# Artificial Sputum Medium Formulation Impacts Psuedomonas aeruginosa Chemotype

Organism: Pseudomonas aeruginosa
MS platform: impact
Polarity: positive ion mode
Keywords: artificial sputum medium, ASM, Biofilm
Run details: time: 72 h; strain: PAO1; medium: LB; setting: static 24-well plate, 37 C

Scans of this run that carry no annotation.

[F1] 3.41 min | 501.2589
70.0659; 65
86.0982; 10
116.0718; 11
120.0817; 13
133.0602; 20
136.0776; 17
155.0798; 25
183.1498; 13
184.0760; 11
188.1107; 10
191.1028; 7
201.1375; 11
212.0924; 9
213.0874; 17
217.1328; 25
229.0962; 14
230.1136; 100
231.1143; 22
233.1284; 22
238.1947; 8
245.1281; 28
252.1329; 17
261.1256; 18
269.1599; 14
286.2073; 7
301.1910; 9
302.1515; 19
319.1104; 8
326.0844; 8
337.2277; 31
338.2293; 25
363.1777; 11
365.2180; 15
366.2326; 15
379.1525; 8
484.1982; 9

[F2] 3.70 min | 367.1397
84.0432; 2
102.0575; 2
105.0338; 2
127.0875; 2
129.0632; 2
161.0065; 3
180.0696; 2
183.0933; 4
190.1009; 2
194.0827; 2
195.0920; 9
196.0956; 2
204.1049; 2
211.0863; 100
212.0877; 17
213.0901; 3
217.1448; 2
231.1164; 2
233.1373; 4
238.0970; 6
239.1262; 2
247.0937; 2
249.1374; 2
265.0896; 2
265.1585; 2
289.0107; 2
291.1287; 2
292.1318; 2
325.0920; 2
328.1704; 2
331.0716; 2
339.1456; 3
340.1371; 3
345.1424; 2
349.1303; 6
367.1399; 42

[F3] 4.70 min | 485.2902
145.1015; 6
158.0822; 7
159.1175; 6
175.1100; 4
183.1165; 5
187.1489; 8
199.1484; 10
209.1314; 14
212.1520; 4
213.1659; 14
214.1660; 5
215.1768; 4
225.1610; 7
227.1438; 23
227.1772; 5
228.1453; 7
238.1678; 4
239.1785; 5
241.1592; 4
244.1765; 4
295.2009; 4
295.2421; 10
309.2592; 4
319.2411; 28
320.2403; 4
337.2527; 50
338.2551; 18
412.2855; 100
413.2862; 31
414.2906; 10
415.2931; 6
430.2963; 11
431.2996; 7
448.3043; 6
468.2448; 5
470.2870; 17

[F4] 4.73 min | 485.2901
76.0419; 12
135.1143; 7
138.0571; 6
147.1198; 9
152.1095; 7
156.0676; 6
158.0856; 9
159.1160; 16
185.1326; 9
197.1324; 9
198.1135; 7
199.1486; 15
209.1295; 20
211.0820; 8
212.1283; 6
213.1610; 14
214.1673; 6
225.1648; 6
227.1425; 36
228.1495; 19
229.1590; 8
241.2000; 7
266.1926; 6
319.2409; 36
320.2469; 9
337.2522; 72
338.2576; 16
339.2562; 7
412.2222; 6
412.2857; 100
413.2899; 43
424.2464; 6
430.2997; 9
442.2722; 6
468.2391; 8
470.2853; 42

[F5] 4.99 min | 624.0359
393.9712; 2
413.9800; 2
415.9706; 1
455.9884; 2
475.9966; 2
477.9895; 3
540.0074; 10
541.0129; 1
558.0157; 2
622.0292; 100
624.0362; 2

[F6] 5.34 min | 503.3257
159.0679; 1
242.1542; 8
243.1574; 2
244.1692; 100
245.1717; 14
260.1637; 74
261.1671; 14
262.1690; 1

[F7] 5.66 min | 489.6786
163.1171; 1
212.1045; 1
268.0971; 25
269.0996; 4
270.1084; 1
274.0779; 1
280.0639; 6
292.0947; 1
298.0731; 6
305.0815; 18
306.0847; 2
308.9811; 1
313.9987; 1
314.0873; 11
315.0868; 4
315.1154; 1
316.0846; 2
319.0970; 35
320.0985; 4
321.0912; 2
324.0558; 5
328.1021; 29
329.1063; 3
333.1118; 100
334.1134; 11
335.1111; 3
342.0696; 2
342.1185; 51
343.1243; 4
344.1076; 2
370.0950; 4
371.0912; 2
388.1062; 1
389.1166; 1
412.1062; 1
489.6786; 7

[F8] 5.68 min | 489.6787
93.0158; 2
130.1007; 2
133.0061; 2
136.0746; 2
240.0687; 2
258.1504; 2
268.0971; 25
269.1028; 7
280.0641; 8
298.0769; 7
305.0788; 9
306.0807; 4
314.0886; 17
316.0823; 2
319.0974; 32
320.1007; 8
324.0525; 2
327.9875; 3
328.1015; 31
329.0877; 2
333.0668; 3
333.1123; 100
333.2729; 2
334.1122; 8
335.1096; 4
336.1171; 2
342.1180; 51
343.1202; 7
370.0974; 6
370.1658; 2
388.1115; 3
389.0933; 2
404.1605; 2
412.1056; 4
430.1235; 2
489.6823; 11

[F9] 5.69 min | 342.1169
69.0686; 4
83.0882; 4
84.0885; 3
94.0753; 3
95.0861; 3
116.0711; 3
137.1338; 4
147.0003; 3
147.0767; 4
149.0575; 3
156.1577; 5
170.0104; 3
183.0724; 5
184.2062; 5
186.2206; 52
187.2240; 6
199.0598; 4
200.1984; 20
201.2068; 3
202.2210; 6
212.1030; 4
216.0742; 4
226.0874; 3
240.2341; 4
253.0637; 3
254.9482; 3
256.0934; 3
259.9622; 4
260.1655; 3
261.1665; 8
262.1781; 3
268.0911; 4
314.0710; 4
319.1018; 4
340.3569; 100

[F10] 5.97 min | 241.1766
60.9599; 3
69.0709; 3
98.9759; 100
99.9789; 6
116.9842; 11
117.9904; 3
140.0037; 12
141.0027; 2
149.0959; 2
156.8902; 2
159.0022; 4
159.0667; 2
177.0091; 4
179.0000; 2
197.0126; 2
241.1742; 4

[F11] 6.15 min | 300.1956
98.9747; 6
120.0438; 8
130.0648; 8
132.0450; 7
132.0819; 5
144.0450; 13
146.0608; 11
157.9875; 4
158.0598; 32
159.0665; 51
160.0739; 9
162.0545; 25
172.0758; 33
173.0806; 6
174.0546; 14
175.0630; 25
176.0664; 5
183.0686; 7
184.0750; 16
185.0838; 8
186.0883; 6
188.0725; 13
196.0740; 5
197.0839; 8
198.0921; 24
199.0978; 8
202.0862; 10
210.0920; 8
211.0941; 9
212.1039; 17
216.1023; 17
217.1043; 6
240.2298; 5
282.1888; 6
298.3480; 17
300.1949; 100

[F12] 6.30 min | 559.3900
270.1847; 57
271.1889; 13
272.1996; 100
273.2032; 17
274.2082; 2
288.1956; 96
289.1985; 18
290.2006; 5
292.1673; 4
323.1573; 1

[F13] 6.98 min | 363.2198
62.9937; 3
71.0866; 3
73.0288; 12
74.0347; 2
77.0053; 2
78.0055; 2
83.0881; 2
85.1025; 5
86.1042; 2
93.0705; 2
95.0859; 1
105.0010; 100
105.0332; 5
106.0022; 3
106.8568; 2
106.9965; 2
113.1320; 2
123.0120; 3
132.0638; 2
136.1216; 2
141.1263; 2
159.0109; 6
177.0221; 18
178.0264; 2
179.0256; 1
184.2066; 6
185.2095; 2
195.0308; 6
229.1396; 2
279.1167; 2
283.1686; 2
288.1922; 2
323.1590; 2
324.3647; 3
325.3705; 4
361.3381; 4

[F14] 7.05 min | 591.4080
81.0714; 1
109.0699; 2
171.0011; 1
171.1351; 1
180.0589; 1
184.0779; 1
212.1096; 1
221.1180; 1
232.0608; 5
258.1491; 4
260.1657; 8
274.1364; 2
279.1245; 1
282.1731; 2
309.1326; 1
311.3124; 1
328.2275; 1
353.1523; 1
436.3117; 1
469.8219; 1
491.1785; 1
530.8899; 2
548.9032; 1
571.3057; 1
577.3380; 2
591.4068; 100

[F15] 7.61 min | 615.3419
73.0277; 3
74.8892; 4
89.0613; 3
120.0825; 2
136.1235; 3
151.0400; 3
187.1108; 3
196.0618; 2
199.2046; 3
211.0954; 4
235.0955; 3
235.1460; 2
265.1100; 2
266.0849; 2
280.1677; 3
281.2120; 3
312.0103; 2
313.2463; 2
314.2975; 2
317.1311; 3
332.9247; 2
345.1599; 30
346.1704; 10
349.1787; 3
358.1019; 2
366.2326; 2
370.1812; 2
392.1830; 2
392.9533; 2
400.9298; 2
423.1826; 2
426.2505; 3
429.2635; 2
443.2679; 2
504.2546; 2
615.3439; 100

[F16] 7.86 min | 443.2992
99.0455; 3
116.9871; 3
123.0805; 3
157.0562; 3
159.0332; 3
187.0634; 2
212.0967; 3
221.1253; 5
232.0589; 3
235.1216; 3
239.0999; 3
258.1481; 2
260.1628; 3
289.1822; 3
312.1968; 3
336.9905; 3
371.1027; 3
397.2929; 5
411.3427; 3
443.2983; 100

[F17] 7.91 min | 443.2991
85.0281; 6
90.0533; 7
133.0879; 6
140.0732; 12
167.0086; 5
173.0724; 10
184.8864; 6
207.0753; 6
209.0941; 6
211.0818; 6
232.0624; 5
248.1121; 5
255.0613; 5
268.1691; 6
272.1984; 6
274.1860; 6
283.1154; 6
283.2243; 5
288.0825; 7
288.2054; 7
309.1250; 8
338.9816; 6
382.1558; 5
443.2992; 100

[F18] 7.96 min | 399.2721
101.0596; 3
111.1182; 3
113.0599; 3
118.9620; 3
125.0020; 3
153.0881; 3
153.1310; 3
183.1309; 4
193.1934; 2
197.0792; 3
256.2669; 3
258.0645; 3
267.0337; 3
272.0452; 3
283.2564; 5
288.2029; 3
296.2954; 5
301.1011; 3
353.2677; 5
358.1524; 2
363.3340; 2
365.2572; 2
368.1151; 3
399.2729; 100

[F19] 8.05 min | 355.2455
85.0288; 11
97.0503; 8
111.0405; 4
111.1198; 6
118.0862; 5
134.1036; 5
146.1049; 5
169.0206; 7
170.9991; 9
210.0810; 5
215.0133; 5
225.0141; 6
236.1293; 5
267.1389; 5
355.2480; 100

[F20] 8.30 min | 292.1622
97.1031; 2
133.0862; 2
151.0538; 3
153.0530; 2
159.0676; 100
160.0742; 6
162.0924; 2
163.1006; 12
165.0670; 4
172.0809; 2
172.0912; 2
173.0853; 10
175.0976; 3
183.0687; 3
184.0748; 2
185.0816; 6
188.0694; 3
188.1094; 3
189.1173; 3
190.1172; 2
197.0878; 2
214.1271; 2
221.1309; 6
222.1398; 2
227.1161; 2
228.1377; 3
234.1040; 2
236.1084; 2
242.1555; 4
250.0890; 2
255.1259; 6
256.1512; 9
264.1055; 2
267.1637; 3
278.1435; 5
292.1605; 20

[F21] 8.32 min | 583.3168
133.0864; 1
242.1143; 1
265.1758; 1
280.1705; 1
322.1828; 1
323.1846; 1
345.1614; 7
346.1648; 1
435.3055; 1
469.2871; 1
493.2870; 1
511.3098; 1
512.2991; 1
525.8895; 1
526.9014; 1
543.9098; 1
544.9158; 1
581.3702; 2
583.3168; 100

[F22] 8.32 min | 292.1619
109.0258; 2
137.0568; 4
145.0523; 3
147.0673; 3
159.0688; 100
160.0766; 2
163.0697; 3
163.0979; 13
164.0807; 3
164.1034; 4
165.0675; 5
172.0766; 3
173.0839; 22
174.0900; 2
179.0642; 2
179.0845; 2
186.0907; 6
189.1149; 5
198.0916; 2
199.0787; 3
210.0872; 3
216.1015; 4
220.1241; 3
221.1290; 9
226.1061; 2
234.1428; 3
235.1450; 6
241.1294; 2
242.1349; 3
242.1534; 2
242.1793; 2
255.1259; 8
256.1506; 10
269.1417; 4
278.1464; 6
292.1627; 18

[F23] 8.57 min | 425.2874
137.0601; 6
149.0222; 5
150.0901; 4
151.1473; 6
167.1082; 4
189.0190; 6
214.9882; 4
310.1774; 5
315.1251; 6
342.1626; 6
365.1003; 4
380.1428; 6
423.1267; 7
425.2857; 100

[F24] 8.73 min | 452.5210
69.0710; 2
134.0159; 2
164.0757; 2
172.2099; 1
184.2032; 3
198.0775; 2
203.0606; 2
210.0812; 1
211.0267; 1
211.0865; 2
232.0682; 1
251.0508; 4
251.1046; 1
252.0498; 4
260.0056; 2
268.2544; 1
273.0298; 3
303.1530; 1
310.3493; 3
311.3475; 3
312.3622; 10
413.1927; 1
418.4100; 1
452.5184; 100

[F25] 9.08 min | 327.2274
95.0844; 13
98.9845; 12
99.0612; 17
106.9642; 17
123.0438; 14
137.0638; 13
149.0212; 13
173.0603; 12
175.0716; 12
186.2219; 91
187.2271; 12
201.0842; 13
210.0776; 31
214.1189; 16
223.1478; 14
224.9765; 12
251.2317; 13
271.1165; 12
311.3119; 18
312.1994; 12
327.2282; 100

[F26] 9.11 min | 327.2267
103.0959; 15
121.0141; 18
122.0107; 15
147.0254; 18
151.1102; 17
176.0660; 15
184.2057; 25
186.2213; 100
187.2272; 14
188.0727; 15
189.0715; 14
191.0596; 16
210.0798; 27
284.2964; 64
327.2279; 54

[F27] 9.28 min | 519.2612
108.0832; 4
123.1154; 5
146.0892; 5
149.1344; 5
153.1293; 9
153.1562; 4
158.0898; 5
159.0625; 7
160.0690; 4
183.0563; 5
186.9965; 5
188.0679; 4
189.1039; 4
191.1050; 4
211.1320; 6
220.1452; 5
232.0639; 4
251.0482; 6
254.0393; 4
258.1480; 4
260.1628; 10
274.1366; 5
302.1013; 4
363.1693; 6
365.1792; 4
381.2960; 13
386.2325; 4
424.7611; 5
439.0157; 5
439.3257; 5
463.3000; 8
481.1748; 4
517.2353; 6
517.3892; 7
519.2618; 100

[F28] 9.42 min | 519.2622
123.0456; 3
157.0827; 3
172.0965; 3
173.0850; 3
185.0770; 2
197.0784; 6
203.1052; 3
207.1780; 4
213.0972; 3
215.9611; 3
254.0391; 3
255.1241; 3
260.1640; 6
267.9551; 2
271.1187; 3
278.1155; 3
281.1825; 2
293.1638; 2
301.2000; 2
307.2235; 2
315.1886; 3
315.2164; 2
331.1063; 3
338.2400; 2
357.2471; 3
363.1722; 3
381.3043; 2
403.3259; 2
405.2509; 3
420.2416; 6
482.4745; 2
503.5656; 4
517.3286; 3
517.3680; 3
517.4163; 3
519.2615; 100

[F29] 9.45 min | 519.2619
138.0536; 2
141.0744; 3
206.0597; 2
232.0585; 5
235.0904; 3
254.0428; 5
260.1675; 10
271.0488; 2
334.2505; 2
381.1043; 3
402.2677; 2
440.9566; 2
485.1926; 2
517.2551; 2
517.3785; 4
517.4236; 4
519.2617; 100

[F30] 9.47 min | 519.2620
101.0707; 2
125.0619; 3
138.0629; 3
139.0801; 3
151.1503; 2
155.0833; 3
155.1816; 2
156.1066; 2
157.0838; 3
165.0875; 2
167.0088; 2
170.0703; 2
212.0620; 2
215.1800; 2
227.1992; 2
242.8463; 2
255.1601; 2
260.1673; 7
261.1466; 2
261.1898; 2
285.2895; 2
335.2502; 2
342.1659; 2
363.1729; 3
365.1804; 4
373.3108; 3
385.1537; 2
385.2955; 2
385.3195; 2
420.2432; 3
479.2710; 2
517.3796; 3
519.2621; 100

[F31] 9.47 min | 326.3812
85.1022; 3
95.0861; 3
98.9860; 3
109.0663; 3
119.0893; 3
128.0621; 3
143.0575; 2
150.0668; 2
175.0177; 5
183.1757; 2
184.2065; 2
186.2215; 15
187.2229; 2
210.0777; 5
252.1060; 2
266.1365; 2
298.1281; 3
324.3890; 2
326.3780; 100

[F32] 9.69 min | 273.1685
104.9920; 15
131.0779; 24
146.0685; 17
157.0680; 16
159.0687; 12
161.0986; 15
172.0797; 17
174.0567; 29
175.0639; 100
176.0679; 20
186.0542; 57
191.1093; 14
212.0917; 13
232.0635; 20
271.1550; 16
273.1670; 67

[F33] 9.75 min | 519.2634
97.0301; 2
101.0721; 2
109.1025; 2
113.0632; 2
119.0823; 2
123.0400; 3
153.0903; 2
160.0770; 2
193.2164; 2
210.0765; 2
219.1817; 2
242.8486; 1
258.1476; 4
260.1684; 4
261.1111; 2
269.0590; 2
281.1772; 2
293.1766; 1
301.2016; 2
307.1475; 2
308.1152; 1
319.1894; 2
363.1810; 3
364.1779; 2
373.1918; 2
382.1960; 2
383.2119; 2
420.2499; 2
463.3008; 4
517.2795; 3
517.3754; 5
519.2604; 100

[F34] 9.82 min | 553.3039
83.0597; 2
152.1548; 2
215.0874; 3
232.0611; 4
236.1281; 4
260.1635; 3
268.1560; 2
274.1756; 3
275.1856; 2
282.1892; 2
286.1776; 4
288.2029; 4
305.1376; 3
307.1115; 9
331.1689; 3
345.1924; 3
363.1732; 9
363.2529; 8
364.1858; 2
364.2546; 4
364.2888; 2
381.1694; 3
381.2594; 18
382.2702; 5
391.2779; 7
392.2890; 3
413.2662; 5
414.2717; 5
419.2359; 4
526.3062; 2
550.6345; 10
551.3536; 4
551.3929; 56
551.5852; 2
551.6330; 50
553.3062; 100

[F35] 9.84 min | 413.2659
81.0700; 5
86.0954; 4
91.0531; 6
97.1030; 4
126.0248; 6
171.0035; 4
181.0812; 3
189.0160; 24
189.1276; 4
190.0191; 4
203.0713; 4
232.0611; 5
235.0731; 7
301.1400; 41
302.1420; 16
314.2808; 4
320.2549; 6
321.2629; 4
322.2711; 4
353.4041; 3
371.1638; 5
372.1718; 5
393.3247; 4
403.7527; 5
411.3517; 4
413.2673; 100

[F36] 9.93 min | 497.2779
110.1034; 5
127.1142; 4
137.0585; 10
137.1338; 6
139.0376; 5
139.0745; 5
155.0619; 5
163.0708; 5
195.1391; 5
209.1060; 5
232.0576; 9
238.1876; 5
240.2402; 5
242.1584; 9
243.2925; 4
253.1050; 5
267.1182; 4
273.0714; 7
277.9766; 5
286.1804; 8
337.1604; 4
356.9972; 4
393.2658; 4
421.4035; 4
441.2135; 38
442.2297; 14
495.2663; 4
495.3114; 4
495.3401; 5
497.2812; 100

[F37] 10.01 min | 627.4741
102.0560; 7
127.0841; 2
196.1349; 3
197.1369; 2
233.1901; 18
234.1950; 3
265.1538; 2
308.2581; 100
309.2617; 20
310.2674; 3
377.2799; 43
378.2845; 12
379.2818; 1
515.3447; 1
525.8933; 4
526.9052; 3
527.9011; 3
543.9137; 4
544.9084; 2
575.3265; 1
627.4739; 47

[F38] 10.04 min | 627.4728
58.0685; 1
102.0552; 7
103.0539; 1
113.1354; 1
121.0638; 3
127.0868; 2
196.1311; 3
233.1919; 9
233.8995; 1
234.1937; 3
235.1955; 2
254.0441; 2
260.1654; 3
265.1432; 2
275.2041; 1
304.1960; 1
308.2579; 100
309.2616; 23
310.2675; 5
311.2491; 2
353.1797; 1
377.2804; 38
378.2839; 10
379.2852; 2
387.1996; 2
457.3172; 2
515.3522; 1
525.8960; 12
526.8961; 3
527.8982; 3
543.9032; 5
544.9093; 3
575.3297; 2
625.3339; 2
625.3900; 1
627.4738; 32

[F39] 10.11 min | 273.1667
105.0322; 9
118.0666; 19
144.9917; 12
146.0724; 9
147.0673; 9
151.0690; 9
159.0674; 9
160.0712; 10
172.0755; 17
175.0623; 100
176.0657; 17
178.9982; 11
179.0738; 13
185.8341; 10
186.0522; 16
186.0878; 17
188.0711; 16
189.0776; 16
232.0617; 37
273.1672; 57

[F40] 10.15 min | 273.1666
135.1153; 6
150.1592; 7
151.1153; 9
151.1310; 5
159.0712; 6
159.1243; 5
162.0514; 5
170.1112; 5
172.0758; 5
174.0576; 5
175.0609; 39
186.0520; 6
188.0744; 7
199.0889; 5
232.0610; 20
255.0561; 6
273.1668; 100
